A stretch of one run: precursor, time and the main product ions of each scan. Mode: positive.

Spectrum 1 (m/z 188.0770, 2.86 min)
77.039/0.06
77.045/0.05
79.054/0.08
83.056/0.04
83.062/0.09
91.055/0.05
103.055/0.05
105.071/0.11
107.049/0.17
107.056/0.07
114.051/0.04
115.057/0.15
115.063/0.10
117.070/0.05
127.055/0.09
128.071/0.08
129.067/0.06
130.064/0.04
131.048/0.10
131.056/0.07
131.084/0.04
132.055/0.08
133.060/0.07
133.068/0.14
143.079/0.05
144.065/0.04
145.065/1.00
145.078/0.23
146.024/0.05
152.060/0.06
159.066/0.05
159.112/0.04
160.075/0.25
172.071/0.04
186.085/0.05
186.095/0.07

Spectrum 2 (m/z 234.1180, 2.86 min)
69.048/0.03
81.054/0.04
83.087/0.04
93.057/0.09
99.010/0.06
100.011/0.06
106.067/0.04
108.042/0.04
110.094/0.08
117.064/0.06
119.082/0.04
121.078/0.04
122.060/0.04
122.094/0.07
132.090/0.03
134.063/0.10
135.094/0.11
136.044/0.04
144.086/0.06
148.114/0.04
152.069/1.00
153.071/0.16
158.108/0.04
159.097/0.05
160.043/0.04
160.117/0.04
162.135/0.04
164.038/0.05
174.080/0.06
176.083/0.05
188.112/0.05
191.084/0.05
209.136/0.03
211.052/0.03
211.126/0.04
219.079/0.18

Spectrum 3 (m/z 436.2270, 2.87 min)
128.074/0.03
244.151/0.04
280.165/1.00
280.209/0.03
281.166/0.08
291.180/0.06
292.162/0.61
292.177/0.20
293.169/0.11
293.182/0.05
364.234/0.04
396.686/0.04

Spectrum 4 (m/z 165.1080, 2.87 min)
63.024/0.12
77.037/0.15
79.992/0.05
80.053/0.06
83.060/1.00
83.067/0.28
83.085/0.04
84.076/0.06
84.090/0.07
85.029/0.05
91.053/0.11
92.024/0.05
92.031/0.05
92.049/0.06
93.058/0.11
93.064/0.10
93.071/0.07
94.019/0.06
94.061/0.05
101.035/0.09
103.048/0.07
103.054/0.04
118.057/0.05
119.015/0.09
121.028/0.04
121.063/0.05
122.089/0.06
123.095/0.07
131.064/0.06
135.042/0.05
136.045/0.06
146.092/0.04
147.009/0.04
150.027/0.11
151.097/0.09

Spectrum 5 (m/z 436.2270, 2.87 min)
179.081/0.04
180.076/0.03
246.102/0.03
280.166/1.00
281.166/0.08
292.166/0.85
293.168/0.06
419.224/0.05
436.221/0.06

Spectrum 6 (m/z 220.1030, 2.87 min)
91.052/0.06
92.046/0.03
92.052/0.08
94.064/0.13
120.046/0.07
121.051/0.03
128.066/0.09
132.081/0.03
138.056/1.00
139.093/0.04
160.084/0.04
175.999/0.05
202.124/0.06
204.136/0.05

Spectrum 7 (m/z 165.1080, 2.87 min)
59.049/0.04
61.008/0.05
73.014/0.05
75.000/0.04
78.046/0.05
79.991/0.13
82.981/0.05
83.062/1.00
83.083/0.05
91.014/0.09
91.038/0.04
92.029/0.08
93.061/0.12
94.069/0.08
100.990/0.05
103.055/0.06
106.066/0.27
107.058/0.06
107.088/0.06
110.066/0.04
119.011/0.04
119.080/0.08
119.090/0.08
120.079/0.06
120.085/0.05
121.093/0.10
122.099/0.05
124.040/0.05
124.965/0.04
132.086/0.04
136.099/0.06
139.048/0.06
147.091/0.05
150.025/0.04
150.087/0.04
150.099/0.06

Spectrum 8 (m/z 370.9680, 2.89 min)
96.081/0.07
111.044/0.05
114.091/1.00
128.070/0.08
130.094/0.04
131.118/0.06
160.989/0.04
160.998/0.03
178.130/0.03
182.151/0.04
204.982/0.10
206.120/0.03
207.123/0.04
210.149/0.17
224.129/0.04
227.176/0.44
227.188/0.12
228.177/0.06
241.156/0.04
241.194/0.07
244.201/0.13

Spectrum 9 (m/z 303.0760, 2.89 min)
58.071/0.15
82.070/0.20
97.030/0.18
108.043/0.22
111.044/0.13
112.079/0.15
112.115/0.15
113.060/0.17
113.123/0.16
113.968/0.16
114.091/0.30
124.078/0.13
126.048/0.18
126.057/1.00
127.080/0.13
144.064/0.14
145.054/0.13
148.972/0.13
157.070/0.20
176.966/0.22
186.074/0.18
199.052/0.19
199.061/0.23
208.127/0.24
208.138/0.25
215.194/0.17
231.116/0.18
232.977/0.20
244.146/0.17
261.127/0.13
268.146/0.17
268.158/0.26
285.134/0.22
286.033/0.12
286.164/0.67
286.182/0.14

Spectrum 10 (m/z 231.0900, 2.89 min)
68.050/0.59
77.041/0.70
90.054/0.52
93.060/0.49
94.029/0.41
105.035/0.82
107.063/0.70
112.113/0.73
113.113/0.73
114.058/0.42
114.088/0.89
114.093/0.63
121.092/0.46
123.018/0.78
128.999/0.41
131.098/0.43
146.059/0.59
148.115/0.68
149.023/0.63
149.081/0.43
150.058/0.42
150.064/0.73
153.032/0.80
158.097/0.65
168.136/0.62
171.089/0.44
173.125/0.43
186.153/0.46
188.080/0.46
188.118/0.49
189.063/0.57
189.093/0.54
200.103/1.00
213.106/0.44
214.191/0.63
217.070/0.84

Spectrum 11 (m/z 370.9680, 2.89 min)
98.095/0.04
111.043/0.05
112.079/0.04
112.111/0.06
114.092/1.00
128.071/0.08
128.104/0.03
128.111/0.05
160.990/0.08
161.001/0.07
204.982/0.08
204.994/0.04
206.119/0.06
209.165/0.03
210.148/0.20
224.129/0.10
227.177/0.49
228.179/0.10
241.153/0.05
241.172/0.03
241.191/0.05
244.197/0.05
244.207/0.05

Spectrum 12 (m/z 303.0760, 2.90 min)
93.069/0.07
98.060/0.20
104.079/0.18
107.064/0.08
108.049/0.22
112.116/0.14
113.964/0.09
114.088/0.09
115.955/0.10
118.044/0.10
122.102/0.12
126.055/1.00
126.061/0.36
129.051/0.09
132.088/0.07
142.125/0.09
144.067/0.12
154.050/0.08
154.126/0.08
158.115/0.07
160.098/0.10
180.100/0.14
186.074/0.11
187.134/0.07
199.054/0.14
202.092/0.12
203.054/0.10
208.128/0.16
208.139/0.19
217.185/0.10
220.948/0.09
244.155/0.08
268.147/0.11
268.157/0.07
283.336/0.09
286.163/0.29

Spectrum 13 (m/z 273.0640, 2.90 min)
74.021/0.11
83.049/0.12
83.086/0.29
87.043/0.12
88.040/0.23
93.993/0.21
99.040/0.13
105.033/0.28
110.100/0.16
112.116/0.17
114.094/0.32
115.041/0.16
116.033/0.12
116.916/0.14
125.091/0.13
130.069/0.21
132.073/0.17
145.013/0.49
146.013/0.13
146.094/0.19
147.010/0.15
147.022/0.12
156.098/0.13
169.044/0.33
170.123/0.15
171.056/0.12
174.080/0.17
179.026/0.26
194.158/0.21
207.767/0.13
215.050/1.00
215.063/0.18
215.086/0.15
231.148/0.12
235.114/0.19
256.158/0.27

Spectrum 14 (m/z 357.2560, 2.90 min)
100.113/0.80
101.121/0.04
114.092/0.38
117.140/0.04
126.092/0.05
128.072/0.04
196.170/0.52
197.172/0.09
209.166/0.29
210.148/0.12
210.159/0.06
213.197/1.00
214.197/0.07
214.209/0.03
223.145/0.04
226.193/0.11
227.177/0.14
228.160/0.04
230.224/0.20
244.203/0.31
322.251/0.51
323.235/0.03
323.249/0.04
323.264/0.04
339.273/0.09
339.289/0.04
340.260/0.81
341.262/0.16

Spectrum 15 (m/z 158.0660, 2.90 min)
91.053/0.06
91.058/0.09
115.055/0.68
116.055/0.05
116.066/0.05
117.059/0.04
130.065/0.05
142.066/0.16
142.075/0.03
143.073/1.00
144.083/0.10

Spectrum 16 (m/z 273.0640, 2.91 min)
83.085/0.12
83.092/0.09
88.039/0.21
93.991/0.23
95.049/0.18
97.041/0.13
104.112/0.09
106.036/0.11
112.111/0.41
114.057/0.09
114.098/0.15
114.132/0.12
121.098/0.08
129.061/0.08
132.066/0.08
134.087/0.10
140.988/0.15
144.104/0.11
145.013/0.10
146.032/0.13
146.083/0.13
146.096/0.25
147.072/0.10
148.116/0.10
151.001/0.10
166.132/0.23
169.049/0.62
173.095/0.08
174.075/0.23
179.036/0.27
183.103/0.09
196.134/0.19
197.046/0.11
215.054/1.00
218.107/0.10
256.143/0.09

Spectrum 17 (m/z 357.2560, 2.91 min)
96.081/0.03
100.076/0.05
100.112/0.56
100.119/0.15
112.113/0.03
114.093/0.37
114.129/0.03
117.138/0.04
126.092/0.07
196.171/0.47
209.167/0.31
210.151/0.24
213.197/1.00
214.149/0.03
214.196/0.09
214.209/0.03
226.191/0.10
227.171/0.06
227.183/0.11
227.196/0.03
228.161/0.09
230.224/0.22
244.203/0.31
245.185/0.03
245.197/0.03
322.250/0.48
323.250/0.13
339.276/0.12
340.260/0.92
341.263/0.08

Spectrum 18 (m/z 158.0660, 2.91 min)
91.053/0.05
91.061/0.06
115.055/0.63
116.058/0.13
117.059/0.03
118.064/0.04
129.071/0.04
140.055/0.05
142.062/0.09
142.069/0.10
143.074/1.00
156.080/0.04

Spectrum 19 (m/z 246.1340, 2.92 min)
85.026/0.13
85.032/0.16
90.055/0.39
96.047/0.08
100.078/1.00
102.051/0.08
107.066/0.08
109.064/0.06
114.095/0.06
120.083/0.09
128.050/0.07
128.063/0.07
129.062/0.06
136.082/0.15
143.065/0.05
144.080/0.05
145.076/0.15
148.007/0.09
148.045/0.08
148.054/0.25
149.022/0.08
156.082/0.09
164.042/0.09
164.068/0.24
164.079/0.13
165.108/0.08
166.021/0.07
172.136/0.11
172.146/0.08
173.137/0.10
187.122/0.07
201.159/0.11
216.142/0.07
219.163/0.07
229.066/0.15
230.113/0.06

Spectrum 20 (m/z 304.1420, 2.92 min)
70.065/0.16
71.049/0.12
98.063/0.19
108.045/0.32
109.030/0.16
112.111/0.31
112.118/0.20
126.055/1.00
130.027/0.12
144.064/0.12
147.089/0.11
148.045/0.35
154.033/0.14
160.036/0.18
160.049/0.14
172.075/0.14
174.060/0.23
176.067/0.12
183.077/0.13
186.075/0.12
188.070/0.22
188.086/0.15
200.061/0.21
200.072/0.78
203.073/0.17
205.067/0.14
208.137/0.30
218.079/0.17
222.020/0.11
223.114/0.27
245.098/0.21
268.149/0.13
268.159/0.26
286.160/0.43
286.175/0.47
304.146/0.30

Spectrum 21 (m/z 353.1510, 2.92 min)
69.049/0.05
93.073/0.04
114.085/0.04
116.041/0.04
144.106/0.04
153.104/0.05
158.098/0.03
162.103/0.07
165.099/0.04
177.072/0.04
199.147/0.04
206.089/0.04
214.083/0.04
219.113/0.08
219.175/0.04
222.116/0.05
223.212/0.03
235.123/0.10
249.128/0.03
251.130/0.04
254.095/0.04
254.119/0.04
265.160/0.04
266.214/0.04
272.124/0.04
272.144/0.04
279.123/0.09
281.138/0.22
281.152/0.95
282.159/0.05
293.152/1.00
294.135/0.10
294.154/0.06
310.172/0.04
335.212/0.04
336.165/0.06

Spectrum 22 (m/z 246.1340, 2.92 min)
72.048/0.08
83.087/0.07
85.026/0.15
85.038/0.19
90.057/0.21
92.046/0.08
95.057/0.08
96.046/0.06
97.101/0.07
100.075/1.00
100.081/0.29
101.067/0.07
101.079/0.07
102.061/0.11
114.059/0.09
114.088/0.06
119.097/0.07
120.083/0.09
132.070/0.11
143.066/0.10
148.085/0.09
149.050/0.08
154.977/0.09
156.079/0.16
160.041/0.07
164.072/0.21
164.082/0.13
165.069/0.07
165.078/0.09
165.099/0.18
166.050/0.07
172.125/0.10
172.133/0.08
185.120/0.08
219.083/0.08
229.081/0.07

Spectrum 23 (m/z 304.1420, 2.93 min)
71.051/0.08
83.088/0.09
84.046/0.10
97.027/0.18
98.061/0.13
112.112/0.28
112.123/0.10
117.074/0.07
119.048/0.08
120.062/0.09
120.086/0.11
124.074/0.08
126.054/0.80
129.072/0.10
148.040/0.23
148.049/0.20
160.042/0.14
162.001/0.09
174.052/0.12
174.063/0.08
174.123/0.08
177.102/0.12
182.066/0.10
186.088/0.09
200.071/1.00
200.118/0.07
208.140/0.40
223.108/0.16
233.144/0.07
246.078/0.12
248.827/0.09
268.158/0.30
286.168/0.32
286.180/0.33
287.167/0.09
304.138/0.40

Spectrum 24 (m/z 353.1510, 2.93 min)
109.041/0.07
112.109/0.14
112.117/0.21
114.092/0.37
115.093/0.07
123.049/0.07
125.070/0.06
125.093/0.14
126.080/0.09
126.091/0.07
153.099/0.11
154.093/0.07
167.127/0.07
171.085/0.07
174.091/0.08
180.092/0.07
182.126/0.07
184.048/0.06
191.116/0.10
208.149/0.09
210.150/0.07
219.167/0.06
227.176/0.08
267.180/0.06
267.190/0.06
273.148/0.07
279.101/0.11
280.096/0.06
281.148/1.00
281.159/0.34
281.193/0.09
293.152/0.55
293.179/0.08
294.137/0.09
294.154/0.08
297.206/0.07

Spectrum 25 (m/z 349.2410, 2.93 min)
89.065/0.07
96.082/1.00
97.085/0.07
106.067/0.04
110.099/0.28
115.959/0.06
125.108/0.09
125.115/0.07
126.130/0.11
137.104/0.06
139.126/0.15
147.094/0.04
152.122/0.19
164.126/0.05
193.091/0.04
193.169/0.17
195.117/0.06
197.141/0.19
204.099/0.05
205.168/0.10
209.140/0.81
210.141/0.12
234.182/0.11
234.196/0.29
234.204/0.26
235.206/0.04
238.166/0.05
249.121/0.05
252.182/0.04
260.130/0.07
277.240/0.43
277.253/0.16
278.205/0.06
278.249/0.08
305.147/0.05
332.324/0.05

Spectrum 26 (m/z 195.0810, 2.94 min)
72.944/0.03
80.056/0.06
80.064/0.03
91.054/0.10
94.032/0.05
94.076/0.18
95.024/1.00
95.060/0.14
107.063/0.03
108.082/0.06
109.056/0.05
113.061/0.11
113.068/0.03
113.965/0.05
122.058/0.06
123.060/0.03
123.109/0.08
124.081/0.03
129.074/0.04
132.043/0.07
133.094/0.06
134.035/0.03
137.048/0.19
139.056/0.03
147.092/0.04
149.073/0.08
150.057/0.10
150.089/0.03
152.141/0.04
160.068/0.06
161.078/0.03
177.051/0.04
177.107/0.06
188.094/0.03

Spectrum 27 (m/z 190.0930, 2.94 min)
91.056/0.41
93.044/0.11
95.049/0.10
107.050/0.10
108.038/0.12
108.057/0.29
109.057/0.09
110.075/0.10
115.059/0.13
116.053/0.08
117.071/0.08
119.069/0.10
119.076/0.10
120.083/0.17
121.109/0.09
123.012/0.11
129.067/0.14
130.067/0.17
131.054/0.11
134.065/0.10
144.083/0.20
145.034/0.12
145.082/0.12
146.097/0.14
147.100/0.22
147.111/0.29
148.117/0.31
151.042/0.10
161.116/0.10
161.122/0.08
162.093/1.00
162.125/0.14
165.030/0.17
173.105/0.29
173.113/0.15
178.148/0.17

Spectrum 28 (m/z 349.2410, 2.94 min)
96.081/1.00
100.118/0.04
110.102/0.09
112.116/0.09
125.113/0.07
126.129/0.09
139.123/0.08
152.120/0.05
153.129/0.06
166.136/0.08
167.078/0.06
178.155/0.05
191.127/0.05
193.173/0.20
195.127/0.05
197.139/0.11
197.148/0.06
200.143/0.05
206.084/0.07
209.140/0.62
226.075/0.06
234.192/0.18
234.202/0.16
234.210/0.09
235.209/0.05
247.140/0.06
250.076/0.05
258.156/0.04
263.186/0.05
277.243/0.64
278.237/0.05
278.249/0.10
306.235/0.08
308.187/0.05
313.153/0.07
332.191/0.09

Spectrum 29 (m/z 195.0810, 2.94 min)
55.052/0.03
66.039/0.03
67.055/0.03
72.051/0.17
72.932/0.04
72.940/0.03
77.043/0.05
80.049/0.03
83.089/0.07
84.078/0.03
92.058/0.05
92.964/0.03
93.012/0.04
95.024/1.00
95.057/0.04
95.064/0.11
97.067/0.03
103.059/0.04
109.053/0.04
113.071/0.07
113.991/0.04
121.086/0.05
122.064/0.08
124.037/0.03
124.049/0.03
128.050/0.09
133.086/0.06
137.050/0.45
148.077/0.03
149.076/0.06
160.115/0.05
166.089/0.06
167.085/0.04
177.118/0.04
180.038/0.05
181.093/0.09

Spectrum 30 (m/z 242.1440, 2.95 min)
69.072/0.14
70.064/0.06
79.059/0.30
81.064/0.06
81.072/0.08
83.090/0.13
96.085/0.06
97.061/0.08
110.102/0.12
112.112/0.66
112.118/0.34
113.056/0.06
113.104/0.07
114.091/1.00
115.093/0.06
115.098/0.07
116.049/0.14
121.027/0.09
124.076/0.22
127.088/0.06
133.105/0.06
140.051/0.17
141.074/0.07
142.049/0.09
143.086/0.06
144.084/0.07
159.996/0.08
169.059/0.06
170.086/0.11
172.107/0.06
173.111/0.08
182.078/0.09
195.161/0.06
196.056/0.17
196.115/0.09
202.109/0.08

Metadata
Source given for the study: cover crops
Preparation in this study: Root exudates analyzed by UPLC coupled to Xevo G2-XS Q-TOF mass spectrometer in fast DDA mode.
Study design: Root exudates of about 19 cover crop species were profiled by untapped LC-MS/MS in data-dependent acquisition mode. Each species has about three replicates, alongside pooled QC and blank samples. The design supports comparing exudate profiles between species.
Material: root exudate
Dataset: CoverCrop RootExudates LCMS/MS DDA
Keywords: cover crops
Accession: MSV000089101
